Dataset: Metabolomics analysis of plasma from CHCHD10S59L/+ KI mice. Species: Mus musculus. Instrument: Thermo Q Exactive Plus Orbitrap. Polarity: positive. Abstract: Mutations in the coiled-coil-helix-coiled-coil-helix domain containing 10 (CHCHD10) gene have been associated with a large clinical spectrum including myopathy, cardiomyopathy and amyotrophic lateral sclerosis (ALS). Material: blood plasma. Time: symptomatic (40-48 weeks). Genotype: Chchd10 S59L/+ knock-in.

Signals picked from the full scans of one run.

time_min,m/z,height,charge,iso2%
17.55,223.989,8.6e5,-,-
17.55,204.124,8.2e5,-,-
17.55,132.077,6.8e5,-,-
17.55,158.962,6.5e5,-,-
17.55,200.973,4.4e5,-,-
17.55,186.981,4.3e5,-,-
17.55,143.959,3.6e5,-,-
17.55,306.893,2.6e5,-,-
17.55,98.072,2.2e5,-,-
17.55,201.009,2.1e5,-,-
17.55,182.962,1.9e5,-,-
17.55,236.939,1.9e5,-,-
17.57,73.029,1.9e5,-,-
17.58,116.082,1.0e6,-,-
17.58,204.124,8.0e5,1,-
17.58,139.988,7.9e5,1,43
17.58,128.951,7.0e5,-,-
17.58,494.813,4.7e5,-,-
17.58,470.813,3.9e5,-,-
17.58,116.972,3.8e5,-,-
17.58,471.797,3.8e5,-,-
17.58,169.978,3.8e5,-,-
17.58,160.134,3.6e5,-,-
17.58,306.893,3.5e5,-,-
17.58,138.055,3.5e5,-,-
17.58,453.786,3.3e5,-,-
17.58,141.959,3.3e5,-,-
17.58,113.964,3.3e5,-,-
17.58,301.889,3.2e5,-,-
17.58,299.890,3.2e5,-,-
17.58,488.824,2.7e5,-,-
17.58,512.824,2.1e5,-,-
17.58,489.808,2.0e5,-,-
17.59,184.986,1.5e6,-,-
17.59,186.957,1.3e6,-,-
17.59,158.962,1.1e6,-,-
17.59,74.072,1.1e6,-,-
17.59,223.989,1.0e6,-,-
17.59,143.959,7.3e5,-,-
17.59,186.981,6.2e5,-,-
17.59,200.973,5.9e5,-,-
17.59,132.077,5.6e5,-,-
17.59,140.996,4.8e5,-,-
17.59,161.970,4.4e5,-,-
17.59,201.009,3.9e5,-,-
17.59,182.986,3.7e5,-,-
17.59,199.988,3.2e5,-,-
17.59,145.955,2.7e5,-,-
17.59,182.962,2.7e5,-,-
17.59,176.972,2.4e5,-,-
17.59,86.097,2.3e5,-,-
17.59,163.965,2.0e5,-,-
17.59,204.967,1.9e5,-,-
17.59,227.983,1.8e5,-,-
17.59,142.992,1.8e5,-,-
17.59,140.119,4.0e5,1,-
17.63,74.061,3.7e5,-,-
17.65,116.972,4.4e5,-,-
17.65,160.134,2.1e5,-,-
17.65,118.968,1.9e5,-,-
17.66,162.113,1.2e6,-,-
17.66,104.108,1.2e6,-,-
17.66,303.885,8.8e5,-,-
17.66,139.988,8.0e5,-,-
17.66,128.951,3.8e5,-,-
17.66,143.959,3.4e5,-,-
17.66,141.984,3.3e5,-,-
17.66,204.124,3.2e5,-,-
17.66,158.962,2.8e5,-,-
17.66,116.082,2.5e5,-,-
17.66,306.893,2.4e5,-,-
17.66,74.072,2.3e5,-,-
17.66,161.970,2.1e5,-,-
17.67,73.029,1.9e5,-,-
17.67,124.087,3.1e5,-,-
17.70,114.092,5.2e5,-,-
17.70,104.071,2.8e5,-,-
17.71,73.029,2.0e5,-,-
17.72,59.061,2.8e5,-,-
17.73,74.061,3.3e5,-,-
17.74,162.113,1.6e6,1,-
17.74,184.986,1.4e6,-,-
17.74,186.981,5.2e5,-,-
17.74,303.885,5.0e5,-,-
17.74,74.072,4.6e5,-,-
17.74,116.082,4.4e5,-,-
17.74,204.124,4.3e5,-,-
17.74,140.996,4.2e5,-,-
17.74,186.957,4.1e5,-,-
17.74,143.959,4.0e5,-,-
17.74,158.962,3.6e5,-,-
17.74,132.077,3.2e5,-,-
17.74,86.097,3.0e5,-,-
17.74,161.970,2.8e5,-,-
17.74,223.989,2.7e5,-,-
17.74,226.013,2.5e5,-,-
17.74,160.134,2.3e5,-,-
17.74,199.988,2.2e5,-,-
17.74,306.893,1.9e5,-,-
17.74,181.989,1.9e5,-,-
17.74,145.955,1.8e5,-,-
17.75,246.182,1.2e6,1,-
17.79,296.259,2.5e5,-,-
17.80,132.066,2.3e5,-,-
17.80,73.029,1.9e5,-,-
17.81,74.061,3.7e5,-,-
17.82,59.061,2.2e5,-,-
17.82,104.071,2.4e5,-,-
17.83,242.643,2.9e5,2,-
17.84,104.108,1.3e6,-,-
17.84,74.072,2.0e5,-,-
17.84,112.113,2.3e5,-,-
17.84,167.013,1.0e6,1,-
17.84,129.139,1.9e5,-,-
17.85,125.987,9.5e5,-,-
17.85,72.082,4.9e5,-,-
17.85,143.997,3.2e5,-,-
17.85,303.885,2.3e5,-,-
17.85,161.165,2.3e5,-,-
17.85,73.029,2.1e5,-,-
17.86,84.960,5.8e5,-,-
17.89,204.124,2.0e5,-,-
17.90,74.061,3.6e5,-,-
17.90,179.129,9.4e5,2,-
17.90,357.251,6.2e5,1,-
17.90,60.045,4.6e5,-,-
17.90,102.128,2.3e5,-,-
17.91,280.264,1.8e5,1,-
17.91,303.885,3.0e5,-,-
17.91,222.113,2.7e5,-,-
17.91,296.259,2.6e5,-,-
17.92,151.097,2.6e5,-,-
17.95,73.029,2.5e5,-,-
17.96,74.061,4.1e5,-,-
17.96,83.061,3.8e5,-,-
17.96,223.989,3.2e5,-,-
17.96,200.973,2.7e5,-,-
17.96,74.072,2.1e5,-,-
17.96,73.029,2.1e5,-,-
17.99,171.077,1.2e6,-,-
18.00,74.061,4.7e5,-,-
18.02,139.988,3.2e5,-,-
18.02,116.972,3.0e5,-,-
18.03,303.885,4.5e5,-,-
18.03,204.124,2.0e5,-,-
18.04,225.132,3.0e5,-,-
18.04,301.153,2.4e5,-,-
18.05,83.061,3.0e5,-,-
18.05,178.123,2.4e5,-,-
18.05,161.970,2.0e5,-,-
18.05,169.978,1.8e5,-,-
18.07,303.885,4.2e5,-,-
18.07,116.972,2.9e5,-,-
18.08,74.061,4.7e5,-,-
18.09,177.087,4.4e5,-,-
18.09,84.045,3.0e5,-,-
18.12,114.056,3.4e5,1,-
18.12,132.066,3.5e5,1,-
18.12,161.970,2.0e5,-,-
18.13,73.029,2.4e5,-,-
18.14,70.066,3.0e5,-,-
18.15,73.029,2.5e5,-,-
18.17,116.972,2.9e5,-,-
18.17,60.045,5.6e5,-,-
18.18,73.029,2.7e5,-,-
18.20,143.959,2.5e5,-,-
18.20,114.056,3.5e5,-,-
18.21,74.061,5.0e5,1,-
18.21,60.045,5.9e5,-,-
18.21,140.962,3.5e5,-,-
18.21,181.989,2.8e5,-,-
18.21,158.973,1.8e5,-,-
18.22,84.045,3.9e5,1,-
18.25,72.082,2.7e5,-,-
18.26,73.029,2.5e5,-,-
18.26,88.040,2.1e5,-,-
18.26,151.626,4.3e5,2,-
18.27,60.045,5.9e5,-,-
18.27,114.056,4.3e5,-,-
18.31,122.097,4.0e5,-,-
18.31,122.061,3.0e5,-,-
18.32,69.046,2.4e5,-,-
18.34,73.029,2.5e5,-,-
18.35,104.071,3.3e5,-,-
18.36,122.061,3.0e5,-,-
18.36,88.040,2.2e5,-,-
18.39,74.061,5.8e5,1,-
18.40,73.029,2.7e5,-,-
18.41,74.061,5.7e5,-,-
18.41,114.056,4.4e5,-,-
18.43,73.029,2.9e5,-,-
18.45,70.066,2.9e5,-,-
18.47,72.045,3.5e5,-,-
18.47,73.029,2.9e5,-,-
18.48,500.841,2.0e5,1,-
18.51,102.056,3.4e5,-,-
18.52,74.061,5.8e5,-,-
18.52,132.066,4.9e5,-,-
18.55,74.061,5.9e5,-,-
18.55,73.029,2.9e5,-,-
